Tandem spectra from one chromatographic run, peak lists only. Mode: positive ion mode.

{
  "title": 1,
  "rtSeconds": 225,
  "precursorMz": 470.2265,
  "mz": [89.0557, 133.0856, 177.1106, 180.0990, 211.0933, 214.1428, 215.1264, 266.1657, 285.1246, 317.1427, 345.1430, 346.1463, 369.1168, 381.2575, 389.2758, 395.3003, 429.2625, 435.2504, 452.2346, 453.2646, 468.3083, 470.2284],
  "height": [63, 133, 101, 66, 55, 70, 187, 51, 133, 55, 999, 225, 52, 52, 54, 56, 78, 114, 52, 49, 195, 476]
}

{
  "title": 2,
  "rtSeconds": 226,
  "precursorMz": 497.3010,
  "mz": [87.0414, 89.0570, 102.0651, 124.0767, 133.0826, 144.0753, 146.0920, 155.0991, 177.1096, 188.0981, 197.1169, 199.1032, 210.1175, 215.1261, 216.1280, 232.1262, 233.7709, 265.1529, 303.1750, 347.2056, 391.2316, 479.2827],
  "height": [68, 569, 79, 131, 659, 92, 147, 77, 404, 92, 76, 56, 71, 999, 149, 100, 58, 56, 86, 75, 116, 351]
}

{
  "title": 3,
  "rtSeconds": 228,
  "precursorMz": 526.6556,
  "mz": [87.0420, 89.0571, 102.0643, 111.0701, 124.0752, 133.0835, 144.0766, 155.0967, 166.0912, 177.1103, 180.1013, 185.1125, 188.1034, 199.0840, 210.1110, 215.1260, 221.1354, 232.1275, 233.7875, 254.1405, 276.1539, 520.6359],
  "height": [119, 774, 280, 119, 207, 999, 181, 183, 148, 467, 101, 128, 262, 93, 165, 346, 243, 134, 134, 159, 201, 128]
}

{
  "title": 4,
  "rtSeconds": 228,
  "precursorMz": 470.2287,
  "mz": [164.0649, 180.1021, 240.1187, 317.1463, 333.1506, 345.1429, 346.1468, 468.3062, 470.2280],
  "height": [52, 62, 41, 71, 48, 999, 235, 150, 292]
}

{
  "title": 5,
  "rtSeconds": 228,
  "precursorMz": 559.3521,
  "mz": [89.0563, 133.0838, 197.1141, 215.1260, 216.1276, 259.1515, 303.1769, 347.2007, 523.3109, 524.3160, 541.3228, 542.3289, 557.3157, 557.6484, 559.3535],
  "height": [110, 69, 58, 999, 80, 140, 101, 49, 180, 77, 233, 67, 41, 45, 225]
}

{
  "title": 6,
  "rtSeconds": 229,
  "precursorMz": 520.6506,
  "mz": [80.0534, 87.0415, 89.0580, 90.0625, 102.0655, 103.0344, 131.0674, 133.0838, 144.0743, 146.0920, 155.1016, 166.0893, 168.1043, 175.0957, 177.1095, 199.1242, 221.1392, 232.1221, 243.1442, 272.1486, 307.1641, 517.2982],
  "height": [104, 365, 817, 125, 165, 97, 130, 999, 104, 306, 337, 114, 149, 139, 839, 332, 140, 119, 167, 149, 100, 153]
}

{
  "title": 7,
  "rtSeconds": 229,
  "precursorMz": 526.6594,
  "mz": [89.0578, 90.0631, 102.0658, 111.0753, 124.0778, 133.0609, 133.0834, 144.0770, 155.0968, 166.0905, 168.0998, 169.1034, 177.1092, 180.1003, 199.1241, 209.1268, 210.1111, 215.1266, 221.1385, 232.1294, 459.2762, 511.2759],
  "height": [999, 99, 180, 119, 154, 105, 851, 216, 205, 117, 229, 117, 502, 101, 231, 110, 99, 304, 286, 174, 114, 119]
}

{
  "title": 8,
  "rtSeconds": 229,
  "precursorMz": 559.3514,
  "mz": [89.0574, 133.0846, 135.0777, 155.0980, 215.1256, 216.1278, 259.1507, 303.1796, 347.2067, 523.3090, 524.3126, 541.3210, 542.3190, 557.2512, 557.3068, 557.6398, 559.3502],
  "height": [197, 113, 41, 42, 999, 83, 159, 107, 61, 272, 126, 279, 77, 41, 75, 103, 151]
}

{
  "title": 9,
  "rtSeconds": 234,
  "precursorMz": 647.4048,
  "mz": [89.0568, 125.0942, 133.0831, 197.1128, 215.1259, 216.1268, 259.1513, 303.1775, 347.2030, 611.3622, 629.3759, 630.3712, 647.4048],
  "height": [151, 48, 101, 49, 999, 64, 179, 165, 59, 122, 140, 51, 292]
}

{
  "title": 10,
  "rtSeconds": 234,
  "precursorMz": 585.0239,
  "mz": [89.0579, 124.0786, 133.0835, 134.0857, 155.0984, 166.0868, 168.1021, 177.1101, 180.1037, 199.1163, 210.1172, 215.1249, 221.1357, 232.1248, 254.1483, 259.1488, 260.1570, 303.1765, 317.1547, 479.2894, 568.3432, 583.0082],
  "height": [570, 324, 597, 177, 177, 135, 186, 531, 153, 219, 159, 999, 195, 246, 135, 201, 138, 180, 135, 192, 168, 150]
}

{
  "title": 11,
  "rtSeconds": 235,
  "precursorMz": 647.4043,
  "mz": [89.0570, 133.0844, 215.1248, 216.1287, 259.1534, 303.1803, 611.3629, 612.3687, 629.3734, 630.3751, 647.4064],
  "height": [94, 75, 999, 149, 175, 113, 92, 47, 126, 48, 270]
}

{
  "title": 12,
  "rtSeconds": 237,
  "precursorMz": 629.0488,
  "mz": [89.0576, 102.0629, 126.0909, 133.0849, 146.0931, 166.0868, 168.1039, 177.1057, 188.0997, 215.1279, 221.1409, 232.1330, 243.1505, 265.1684, 273.1581, 291.1691, 293.1884, 329.1414, 410.1953, 502.2563, 609.3244, 627.3415],
  "height": [418, 221, 262, 999, 398, 659, 214, 211, 418, 523, 190, 272, 245, 228, 313, 313, 235, 248, 197, 343, 347, 697]
}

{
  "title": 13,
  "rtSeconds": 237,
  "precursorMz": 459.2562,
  "mz": [115.0723, 124.0764, 130.0869, 133.0802, 150.0947, 169.0490, 175.0904, 177.1025, 180.0978, 199.1359, 223.1477, 230.1110, 232.1232, 275.1052, 279.1560, 356.1086, 384.9607, 401.1437, 443.2650, 448.7193, 457.1996, 459.2556],
  "height": [72, 80, 45, 65, 46, 56, 38, 43, 78, 101, 87, 39, 49, 43, 45, 43, 39, 39, 42, 39, 59, 999]
}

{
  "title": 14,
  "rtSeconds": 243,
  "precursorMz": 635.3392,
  "mz": [87.0445, 155.1012, 173.0647, 175.0873, 180.0958, 202.0822, 204.0600, 206.0796, 230.1159, 235.1606, 285.1531, 305.1840, 329.1714, 331.1666, 332.1653, 461.2225, 468.2551, 593.3426, 596.2250, 633.2781, 633.7135, 635.3425],
  "height": [117, 137, 140, 123, 253, 256, 117, 233, 117, 117, 127, 180, 137, 999, 386, 143, 326, 196, 120, 140, 210, 939]
}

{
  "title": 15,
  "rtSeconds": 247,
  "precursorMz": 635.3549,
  "mz": [89.0558, 133.0845, 134.0866, 155.0981, 180.0981, 181.1051, 182.1158, 199.1311, 200.1359, 201.1413, 202.0784, 210.1239, 327.1573, 329.1526, 331.1623, 332.1668, 468.2458, 516.2354, 521.2601, 621.3707, 633.3388, 635.3569],
  "height": [37, 58, 30, 34, 73, 38, 29, 52, 28, 24, 82, 24, 32, 28, 297, 49, 32, 32, 25, 26, 27, 999]
}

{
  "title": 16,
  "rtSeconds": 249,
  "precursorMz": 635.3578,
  "mz": [89.0591, 133.0814, 177.1066, 180.1028, 183.1375, 184.0644, 199.1303, 203.0855, 266.1245, 331.1607, 332.1622, 343.1609, 463.2465, 516.2144, 548.1494, 561.1696, 583.0242, 591.3165, 617.2914, 621.8501, 633.3489, 635.3587],
  "height": [35, 71, 22, 49, 31, 23, 122, 22, 24, 156, 31, 25, 35, 22, 25, 23, 26, 27, 23, 30, 29, 999]
}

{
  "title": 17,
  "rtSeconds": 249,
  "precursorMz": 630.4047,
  "mz": [87.0407, 89.0555, 133.0827, 177.1107, 199.1308, 200.1358, 233.0609, 331.2159, 595.3651, 596.3745, 627.3388, 628.3141, 630.4068],
  "height": [41, 89, 164, 46, 999, 67, 42, 54, 243, 142, 56, 61, 830]
}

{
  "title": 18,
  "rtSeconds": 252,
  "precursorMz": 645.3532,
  "mz": [80.0563, 116.0695, 133.0858, 180.1010, 181.1022, 199.1284, 290.1078, 304.1773, 306.1840, 324.1380, 365.1971, 433.1905, 440.2103, 518.2434, 525.6796, 583.3113, 610.3405, 626.3394, 637.3578, 642.7927, 643.3032, 645.3555],
  "height": [99, 81, 258, 999, 215, 150, 76, 76, 85, 79, 76, 81, 121, 157, 90, 123, 126, 182, 81, 76, 207, 386]
}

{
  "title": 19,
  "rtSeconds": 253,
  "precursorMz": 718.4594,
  "mz": [89.0592, 119.0841, 124.0785, 133.0837, 148.0695, 168.0970, 180.0968, 196.1239, 199.1316, 210.0538, 216.1258, 220.0903, 344.4087, 346.1299, 347.1324, 375.1858, 623.4393, 678.3009, 683.4307, 715.2236, 716.4349, 718.4649],
  "height": [122, 63, 57, 87, 77, 74, 73, 60, 999, 55, 60, 54, 84, 57, 62, 54, 55, 55, 123, 99, 107, 584]
}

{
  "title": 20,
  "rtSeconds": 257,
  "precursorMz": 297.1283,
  "mz": [84.0769, 95.0813, 135.1138, 141.0719, 147.1162, 149.0940, 159.0794, 167.0911, 176.9383, 177.0055, 204.9433, 215.1224, 237.1120, 262.0174, 272.1529, 275.1202, 277.1619, 279.2313, 281.1829, 285.1598, 295.1535, 297.1311],
  "height": [50, 112, 37, 40, 42, 32, 43, 32, 31, 36, 36, 72, 64, 58, 40, 47, 43, 43, 32, 33, 108, 999]
}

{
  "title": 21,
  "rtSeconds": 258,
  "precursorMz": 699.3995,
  "mz": [174.0877, 180.1041, 192.1012, 194.1143, 210.1102, 220.0944, 264.1218, 280.1150, 282.1299, 335.1876, 347.1928, 379.2252, 389.1990, 407.1590, 407.2143, 408.2202, 409.2234, 471.2640, 686.8574, 697.4126],
  "height": [75, 47, 57, 56, 46, 56, 126, 97, 185, 44, 53, 135, 69, 42, 999, 255, 42, 50, 43, 71]
}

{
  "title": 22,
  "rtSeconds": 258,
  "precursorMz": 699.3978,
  "mz": [166.0846, 174.0897, 192.1007, 209.1273, 210.1090, 220.0957, 254.1361, 264.1178, 265.1287, 282.1287, 303.1759, 335.1928, 347.1938, 379.2201, 380.2164, 389.2047, 407.2174, 408.2224, 409.2281, 671.8269, 681.3793, 697.4359],
  "height": [59, 110, 142, 48, 111, 87, 86, 109, 56, 267, 54, 69, 90, 181, 56, 105, 999, 234, 53, 51, 59, 49]
}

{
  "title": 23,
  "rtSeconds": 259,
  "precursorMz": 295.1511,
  "mz": [94.9913, 101.0022, 145.1026, 147.0098, 153.1309, 158.1011, 174.9001, 175.1084, 175.1506, 187.1451, 191.0517, 192.0682, 213.1472, 215.1237, 216.1247, 229.1011, 235.1425, 236.1276, 259.1427, 277.1314, 279.0515, 295.1487],
  "height": [60, 56, 60, 60, 105, 44, 61, 44, 56, 44, 61, 47, 44, 67, 91, 60, 79, 60, 67, 44, 61, 999]
}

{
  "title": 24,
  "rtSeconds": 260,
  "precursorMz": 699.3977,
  "mz": [174.0893, 175.1074, 192.1021, 210.1081, 222.1121, 264.1192, 282.1351, 283.1397, 347.1956, 379.2208, 389.2057, 407.2176, 408.2211, 409.2172, 595.3491, 699.3984],
  "height": [104, 40, 61, 61, 71, 235, 271, 61, 126, 205, 99, 999, 290, 48, 54, 52]
}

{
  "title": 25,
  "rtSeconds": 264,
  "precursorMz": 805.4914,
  "mz": [146.0768, 148.1100, 180.1004, 181.1012, 209.1291, 299.1702, 305.1853, 306.1872, 343.2022, 387.2320, 388.2223, 389.2227, 401.1579, 405.1363, 501.3083, 502.3068, 504.3253, 513.3071, 514.3183, 515.3040, 803.3828, 805.4823],
  "height": [55, 89, 999, 65, 101, 60, 230, 73, 127, 64, 425, 105, 84, 61, 329, 177, 57, 866, 165, 60, 69, 252]
}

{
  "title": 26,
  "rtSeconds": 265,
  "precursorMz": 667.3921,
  "mz": [89.0562, 135.0921, 155.0944, 180.1001, 190.0833, 206.0431, 233.1315, 271.1711, 303.1716, 339.2765, 346.8949, 395.1837, 422.7216, 456.2448, 523.3116, 536.3632, 577.6594, 583.4061, 602.1520, 665.3514, 665.8685, 667.3905],
  "height": [124, 64, 76, 62, 69, 64, 82, 60, 118, 60, 69, 60, 67, 65, 62, 67, 65, 62, 64, 76, 64, 999]
}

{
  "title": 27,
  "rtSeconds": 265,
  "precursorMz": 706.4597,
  "mz": [89.0582, 133.0828, 143.1030, 144.1100, 153.0826, 177.1092, 180.1026, 183.1376, 211.0054, 264.1162, 315.1736, 319.2034, 409.2275, 557.7929, 577.0391, 613.3749, 689.4232, 690.4315, 703.3798, 704.4194, 704.8952, 706.4623],
  "height": [61, 110, 719, 81, 75, 102, 69, 69, 58, 77, 70, 99, 83, 58, 72, 69, 182, 96, 73, 67, 77, 999]
}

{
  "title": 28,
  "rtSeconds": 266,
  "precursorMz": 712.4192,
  "mz": [87.0415, 89.0572, 141.0652, 143.1066, 180.0990, 195.1164, 255.1018, 303.1619, 357.1617, 385.0995, 386.0874, 395.2000, 429.1130, 442.2470, 531.3016, 596.3447, 627.4171, 660.0289, 699.7679, 710.3314, 710.3942, 712.4158],
  "height": [108, 209, 157, 189, 108, 121, 124, 111, 127, 111, 114, 153, 264, 150, 121, 157, 127, 114, 114, 114, 153, 999]
}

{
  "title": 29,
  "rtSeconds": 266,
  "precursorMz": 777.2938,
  "mz": [95.0473, 133.0848, 134.0910, 181.1055, 187.0874, 243.1558, 259.1387, 279.8172, 430.1186, 433.1729, 471.2883, 475.2802, 482.1975, 485.2588, 595.3475, 601.2133, 633.3035, 738.7194, 773.4361, 775.3611, 775.4887, 777.2899],
  "height": [125, 149, 115, 189, 118, 135, 111, 118, 273, 122, 138, 122, 152, 115, 172, 162, 118, 115, 118, 118, 128, 999]
}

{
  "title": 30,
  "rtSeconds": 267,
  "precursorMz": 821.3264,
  "mz": [135.0058, 180.1017, 184.0820, 232.1298, 238.1030, 249.1505, 339.1441, 350.8880, 355.2101, 364.2126, 378.7474, 379.2292, 430.1253, 449.0276, 464.2391, 489.3145, 509.2625, 512.2685, 748.4508, 817.4462, 818.4016, 821.3207],
  "height": [75, 263, 80, 95, 95, 85, 83, 75, 75, 75, 93, 83, 173, 77, 129, 103, 85, 95, 77, 121, 116, 999]
}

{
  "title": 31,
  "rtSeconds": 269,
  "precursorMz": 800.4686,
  "mz": [119.0895, 127.0910, 273.2595, 297.0487, 304.1480, 337.1356, 344.9988, 375.1745, 465.6817, 483.2391, 513.2707, 559.8369, 603.0575, 648.1988, 660.7399, 703.4226, 714.9805, 775.0834, 782.4384, 796.4482, 797.9708, 800.4619],
  "height": [301, 292, 301, 389, 301, 327, 292, 309, 327, 318, 336, 336, 371, 345, 318, 309, 309, 292, 318, 362, 451, 999]
}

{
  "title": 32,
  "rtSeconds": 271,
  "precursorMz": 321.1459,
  "mz": [109.1025, 119.0846, 131.0877, 146.0552, 161.0214, 171.1446, 172.1409, 173.1291, 199.0803, 209.1662, 244.0078, 245.1343, 254.1456, 271.1218, 281.1601, 282.1150, 284.1881, 289.9945, 291.1352, 319.1017, 319.2204, 321.1443],
  "height": [161, 106, 64, 119, 67, 100, 74, 90, 103, 96, 87, 80, 106, 90, 112, 103, 80, 71, 138, 74, 71, 999]
}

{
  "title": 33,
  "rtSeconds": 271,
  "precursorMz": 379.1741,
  "mz": [111.0808, 131.0841, 140.0681, 143.1058, 146.0613, 163.0594, 169.1226, 182.1482, 215.1266, 224.0594, 239.1984, 260.1293, 273.1711, 297.1356, 300.1615, 319.1529, 321.1579, 344.2531, 361.2923, 367.6747, 377.2835, 379.1708],
  "height": [102, 104, 85, 88, 96, 77, 82, 82, 88, 77, 91, 80, 107, 104, 77, 137, 135, 184, 156, 96, 96, 999]
}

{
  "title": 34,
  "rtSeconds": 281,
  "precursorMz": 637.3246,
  "mz": [89.0560, 126.0867, 151.0707, 159.1152, 180.1000, 199.1239, 290.1758, 303.1735, 345.1426, 346.1457, 419.7310, 428.7342, 464.2290, 483.2824, 488.7838, 489.2996, 491.2808, 492.3064, 563.2524, 619.3616, 634.3901, 635.3984],
  "height": [111, 160, 103, 124, 377, 105, 109, 173, 999, 178, 150, 105, 94, 98, 94, 94, 291, 130, 96, 92, 105, 175]
}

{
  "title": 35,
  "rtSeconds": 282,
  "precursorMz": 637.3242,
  "mz": [89.0539, 123.1144, 133.0841, 180.0999, 194.1229, 224.0616, 293.1788, 303.1691, 345.1422, 346.1412, 417.2669, 429.2281, 488.8014, 491.2872, 491.7830, 519.4144, 525.8561, 599.4055, 628.3614, 635.3257, 635.3896, 637.3235],
  "height": [114, 65, 76, 162, 65, 49, 51, 289, 999, 107, 76, 49, 96, 105, 73, 65, 69, 55, 53, 73, 244, 95]
}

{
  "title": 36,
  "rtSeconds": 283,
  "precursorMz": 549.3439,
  "mz": [132.0785, 133.0845, 134.0946, 136.1140, 139.0513, 177.1098, 180.0998, 181.1039, 243.1466, 255.1433, 256.1513, 257.1605, 258.1641, 303.1858, 305.1873, 306.1896, 513.3583, 532.3517, 540.3036, 546.3329, 547.3372, 549.3487],
  "height": [81, 104, 104, 59, 93, 78, 999, 216, 82, 162, 58, 604, 226, 61, 472, 71, 65, 72, 78, 68, 201, 219]
}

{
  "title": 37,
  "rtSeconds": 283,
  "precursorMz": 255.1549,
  "mz": [83.0823, 86.0972, 121.0994, 137.0945, 167.0472, 177.1084, 183.0791, 194.8895, 197.0576, 233.0084, 239.1467, 247.0807, 255.1531],
  "height": [82, 74, 49, 63, 77, 66, 69, 71, 66, 99, 71, 74, 999]
}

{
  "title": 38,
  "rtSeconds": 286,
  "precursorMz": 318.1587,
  "mz": [120.0789, 121.0873, 180.0998, 181.1029, 206.0484, 222.0382, 224.0572, 240.0487, 242.0664, 296.1609, 305.1925],
  "height": [44, 61, 999, 115, 161, 47, 248, 55, 216, 45, 55]
}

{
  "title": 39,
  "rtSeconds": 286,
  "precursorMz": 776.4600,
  "mz": [180.0986, 181.1029, 303.1684, 305.1829, 359.1967, 360.2049, 484.2788, 485.2838, 486.2868, 772.4648, 776.4592],
  "height": [930, 95, 127, 257, 312, 88, 999, 375, 93, 44, 135]
}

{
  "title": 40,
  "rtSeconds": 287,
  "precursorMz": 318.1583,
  "mz": [120.0785, 121.0861, 126.0883, 138.0909, 171.1332, 180.0994, 181.1038, 206.0477, 224.0570, 240.0511, 242.0679, 243.0712],
  "height": [40, 49, 56, 42, 60, 999, 72, 84, 138, 51, 272, 64]
}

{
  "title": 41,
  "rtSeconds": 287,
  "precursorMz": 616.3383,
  "mz": [148.0705, 180.0991, 181.1035, 202.0818, 203.0862, 224.0580, 242.0684, 305.1850, 306.1872, 313.1522, 315.1664, 316.1684, 327.1667, 328.1650, 331.1278, 349.1420, 367.1518, 368.1567, 456.2130, 510.2273, 597.3593],
  "height": [115, 839, 56, 686, 50, 64, 44, 237, 41, 60, 999, 120, 343, 49, 46, 127, 198, 62, 59, 93, 56]
}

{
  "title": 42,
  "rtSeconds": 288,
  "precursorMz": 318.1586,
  "mz": [121.0865, 126.0898, 138.0882, 171.1342, 180.0996, 181.1033, 206.0462, 224.0582, 242.0692],
  "height": [50, 57, 55, 139, 999, 101, 151, 179, 203]
}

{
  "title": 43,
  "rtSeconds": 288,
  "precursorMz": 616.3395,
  "mz": [148.0708, 180.0999, 181.1030, 202.0822, 206.0496, 283.1745, 305.1838, 315.1673, 316.1696, 327.1670, 328.1660, 349.1421, 367.1544, 510.2290],
  "height": [93, 704, 102, 570, 51, 47, 239, 999, 119, 322, 68, 108, 134, 59]
}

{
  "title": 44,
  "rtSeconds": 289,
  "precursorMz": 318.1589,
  "mz": [121.0984, 126.0913, 137.0558, 138.0905, 171.1370, 180.1003, 181.1047, 206.0476, 222.0446, 224.0589, 240.0495, 242.0690, 305.1856, 318.1579],
  "height": [78, 59, 81, 59, 260, 999, 119, 155, 46, 99, 57, 155, 92, 62]
}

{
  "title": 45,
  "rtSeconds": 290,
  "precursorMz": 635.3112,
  "mz": [123.0026, 132.8425, 155.0339, 181.1250, 206.0431, 222.0441, 224.0553, 225.1439, 242.0654, 331.1337, 349.1400, 350.1413, 367.1516, 368.1558, 379.1576, 456.2166, 457.2216, 510.2213, 597.6828, 633.2997, 633.3807, 635.3118],
  "height": [90, 105, 103, 83, 108, 85, 120, 135, 231, 90, 484, 105, 725, 176, 133, 176, 138, 266, 151, 148, 490, 999]
}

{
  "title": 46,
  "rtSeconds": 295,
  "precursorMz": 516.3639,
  "mz": [133.0832, 171.1360, 172.1394, 497.3317, 498.3362, 514.3582],
  "height": [44, 999, 102, 203, 56, 262]
}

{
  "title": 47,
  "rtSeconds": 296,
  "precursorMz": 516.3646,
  "mz": [171.1359, 172.1396, 497.3305, 498.3342, 514.3582],
  "height": [999, 115, 208, 49, 248]
}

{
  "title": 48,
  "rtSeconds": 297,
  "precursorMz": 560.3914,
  "mz": [133.0838, 171.1361, 172.1394, 541.3579, 542.3618, 558.3847],
  "height": [56, 999, 121, 279, 74, 585]
}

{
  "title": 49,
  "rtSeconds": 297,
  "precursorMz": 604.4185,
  "mz": [89.0575, 133.0839, 171.1364, 172.1396, 585.3851, 586.3878, 602.4113],
  "height": [49, 58, 999, 102, 187, 43, 561]
}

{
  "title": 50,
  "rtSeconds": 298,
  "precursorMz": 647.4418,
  "mz": [89.0578, 133.0847, 171.1361, 172.1397, 629.4114, 630.4142, 647.4411],
  "height": [44, 57, 999, 104, 171, 62, 308]
}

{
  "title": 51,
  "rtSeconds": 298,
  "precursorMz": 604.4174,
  "mz": [89.0574, 133.0836, 171.1362, 172.1399, 585.3845, 586.3890, 602.4114],
  "height": [57, 61, 999, 114, 184, 46, 556]
}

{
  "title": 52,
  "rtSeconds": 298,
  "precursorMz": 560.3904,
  "mz": [89.0571, 133.0838, 171.1360, 172.1396, 541.3585, 542.3605, 558.3845],
  "height": [42, 44, 999, 108, 186, 60, 432]
}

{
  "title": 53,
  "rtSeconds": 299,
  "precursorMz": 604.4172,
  "mz": [89.0575, 133.0834, 171.1359, 172.1392, 585.3848, 586.3893, 602.4109, 604.4155],
  "height": [58, 65, 999, 117, 186, 47, 591, 43]
}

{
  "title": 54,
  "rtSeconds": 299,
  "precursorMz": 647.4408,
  "mz": [89.0571, 133.0839, 171.1360, 172.1396, 177.1103, 629.4102, 630.4106, 647.4412],
  "height": [68, 59, 999, 110, 41, 152, 48, 224]
}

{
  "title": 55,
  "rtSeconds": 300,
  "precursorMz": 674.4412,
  "mz": [89.0569, 133.0832, 171.1363, 172.1397, 177.1099, 303.2167, 674.4442],
  "height": [58, 101, 999, 108, 58, 50, 66]
}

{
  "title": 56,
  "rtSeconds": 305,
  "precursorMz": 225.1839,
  "mz": [84.0865, 93.0675, 107.0826, 114.9444, 137.9619, 201.1040, 225.1826],
  "height": [52, 48, 72, 68, 57, 109, 999]
}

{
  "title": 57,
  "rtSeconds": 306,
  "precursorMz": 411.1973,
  "mz": [109.0237, 133.1026, 149.1293, 171.1385, 177.1131, 183.0616, 200.1483, 231.1375, 291.1565, 295.2197, 338.2649, 349.1980, 351.1726, 352.1797, 353.1839, 355.2643, 356.2633, 357.2676, 374.2755, 392.2849, 409.2201, 411.2018],
  "height": [76, 69, 188, 162, 84, 101, 76, 82, 190, 80, 101, 160, 248, 142, 123, 84, 86, 80, 192, 110, 266, 999]
}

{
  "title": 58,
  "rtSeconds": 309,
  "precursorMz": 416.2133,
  "mz": [119.0830, 120.0866, 135.0779],
  "height": [999, 102, 172]
}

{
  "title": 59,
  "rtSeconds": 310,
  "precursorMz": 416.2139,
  "mz": [119.0831, 120.0845, 135.0785, 147.0641, 391.1530, 416.2166],
  "height": [999, 110, 166, 44, 51, 40]
}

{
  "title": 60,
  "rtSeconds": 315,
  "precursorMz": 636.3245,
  "mz": [119.0821, 121.0605, 129.0668, 133.0866, 145.0984, 171.1156, 199.1471, 253.2058, 257.1931, 259.1661, 277.1776, 319.1922, 323.2668, 453.3205, 517.2382, 519.2642, 558.3011, 559.2694, 560.2794, 581.2505, 633.3897, 634.3315],
  "height": [161, 138, 141, 129, 132, 283, 999, 132, 299, 202, 222, 385, 170, 154, 154, 299, 250, 623, 228, 199, 289, 167]
}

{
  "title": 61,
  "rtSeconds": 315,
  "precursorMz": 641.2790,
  "mz": [129.0663, 156.1007, 157.0993, 163.0899, 199.1503, 253.2122, 259.1651, 260.1739, 313.2740, 321.2429, 323.2554, 367.1574, 422.2223, 461.2191, 497.3259, 579.2808, 580.2867, 581.2458, 638.2844, 639.2972, 639.3610, 641.2816],
  "height": [59, 42, 61, 51, 107, 48, 64, 70, 51, 61, 72, 41, 42, 58, 51, 85, 64, 161, 44, 426, 61, 999]
}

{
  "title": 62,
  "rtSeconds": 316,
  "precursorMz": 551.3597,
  "mz": [117.0638, 136.1107, 173.1283, 180.0991, 181.1031, 185.1525, 231.1800, 259.1790, 260.1822, 291.1967, 301.1914, 303.1703, 305.1858, 313.1790, 319.2332, 323.2552, 339.2511, 411.2432, 493.2411, 544.2776, 549.3278, 551.3568],
  "height": [87, 475, 118, 505, 132, 128, 94, 999, 326, 180, 239, 92, 428, 168, 111, 111, 92, 102, 109, 92, 142, 113]
}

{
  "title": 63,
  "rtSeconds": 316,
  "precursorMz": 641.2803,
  "mz": [89.0576, 128.0616, 129.0675, 133.0842, 143.0840, 185.0234, 185.1197, 185.1443, 199.1437, 245.1555, 259.1636, 323.2464, 342.1882, 519.2532, 521.2368, 522.2456, 579.2811, 581.2593, 582.2698, 605.4199, 639.2988, 641.2795],
  "height": [57, 49, 50, 48, 92, 49, 41, 72, 115, 49, 66, 40, 52, 99, 60, 45, 191, 120, 55, 45, 697, 999]
}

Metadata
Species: Homo sapiens
Mass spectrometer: maXis
Preparation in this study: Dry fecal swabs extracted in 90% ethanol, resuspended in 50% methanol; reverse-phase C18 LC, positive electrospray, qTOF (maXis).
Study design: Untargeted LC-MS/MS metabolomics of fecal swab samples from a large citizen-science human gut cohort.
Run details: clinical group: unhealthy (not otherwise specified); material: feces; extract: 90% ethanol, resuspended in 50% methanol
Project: AmericanGut3K dataset
Keywords: Fecal
MassIVE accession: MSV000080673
